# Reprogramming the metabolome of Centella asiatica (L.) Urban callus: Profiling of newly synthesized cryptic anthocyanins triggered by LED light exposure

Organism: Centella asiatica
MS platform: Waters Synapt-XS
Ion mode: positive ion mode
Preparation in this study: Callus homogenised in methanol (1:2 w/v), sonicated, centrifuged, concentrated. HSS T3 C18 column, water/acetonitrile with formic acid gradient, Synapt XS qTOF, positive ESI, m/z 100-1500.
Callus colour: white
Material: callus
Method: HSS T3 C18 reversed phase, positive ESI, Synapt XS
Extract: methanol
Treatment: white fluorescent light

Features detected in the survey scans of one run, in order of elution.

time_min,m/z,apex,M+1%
9.36,537.177,1.0e3,36
9.38,507.210,1.8e3,27
9.38,589.248,1.4e3,34
9.45,517.184,8.8e3,25
9.45,686.332,1.8e3,35
9.45,497.213,9.9e2,30
9.46,249.136,3.9e3,16
9.46,691.288,1.9e3,-
9.46,163.055,1.6e3,11
9.46,669.303,1.6e3,37
9.46,499.171,2.5e3,-
9.48,388.198,3.1e3,18
9.48,393.155,1.0e3,19
9.48,493.145,2.1e4,21
9.48,317.096,7.5e3,17
9.49,479.165,4.4e3,21
9.51,533.254,6.6e3,28
9.51,355.189,1.6e3,23
9.53,750.354,1.3e3,42
9.54,503.239,1.6e3,23
9.54,720.338,1.4e3,-
9.56,535.160,1.0e4,21
9.56,287.083,1.9e3,17
9.57,1205.381,6.7e3,65
9.57,163.056,6.4e3,-
9.57,181.067,4.5e3,-
9.57,423.134,4.1e3,17
9.57,585.182,2.0e3,30
9.58,436.261,1.1e4,18
9.58,603.194,7.9e3,29
9.58,441.146,2.5e3,22
9.58,620.223,9.6e2,36
9.61,457.192,8.3e2,-
9.62,441.216,1.3e4,16
9.62,383.208,1.4e3,25
9.62,720.338,1.3e3,-
9.62,249.085,1.1e3,-
9.62,231.073,9.9e2,-
9.62,290.116,8.2e2,13
9.64,750.353,8.7e2,53
9.64,401.201,1.5e3,28
9.65,489.283,1.3e3,35
9.65,249.136,1.1e3,19
9.71,690.324,8.5e2,-
9.72,436.260,1.9e3,23
9.74,565.175,5.4e4,21
9.75,317.096,4.6e3,14
9.75,587.161,1.0e3,33
9.75,483.176,9.5e2,41
9.76,501.188,9.3e2,31
9.82,619.264,1.7e4,25
9.82,531.202,6.1e3,26
9.82,355.188,4.0e3,23
9.82,513.189,2.9e3,23
9.82,654.304,1.4e3,34
9.82,503.263,1.2e3,37
9.82,177.072,1.1e3,17
9.82,659.258,9.0e2,37
9.83,317.097,1.6e3,14
9.83,356.191,9.1e2,-
9.86,325.175,1.3e3,19
9.86,589.250,6.3e3,32
9.87,375.213,1.4e3,-
9.87,375.217,1.2e3,27
9.89,423.134,8.9e2,22
9.91,425.281,2.8e3,23
9.91,438.276,1.8e3,-
9.91,443.233,1.2e3,-
9.91,419.211,1.7e3,23
9.91,401.198,6.9e3,21
9.91,667.289,1.0e3,27
9.92,684.317,3.9e3,29
9.92,689.272,3.4e3,33
9.92,265.133,1.3e3,-
9.92,521.180,2.9e3,24
9.94,437.151,4.1e3,-
9.95,617.211,2.6e3,25
9.95,599.198,2.0e3,31
9.96,438.155,8.3e2,-
10.00,513.190,4.6e4,22
10.00,531.202,2.8e4,22
10.01,916.434,1.1e3,58
10.02,177.072,1.7e3,-
10.03,599.198,3.2e3,33
10.03,163.055,1.1e3,-
10.03,423.134,5.6e3,18
10.03,618.213,1.7e3,21
10.04,617.212,5.9e3,30
10.04,481.159,2.3e3,26
10.06,748.338,1.4e3,-
10.09,718.324,1.5e3,37
10.10,565.175,1.5e3,-
10.11,551.194,4.9e3,26
10.13,481.160,9.2e3,24
10.13,499.173,1.4e3,33
10.16,339.156,9.4e2,-
10.16,587.234,3.9e3,33
10.17,718.324,8.7e2,47
10.18,513.190,2.0e3,-
10.19,531.202,6.6e3,25
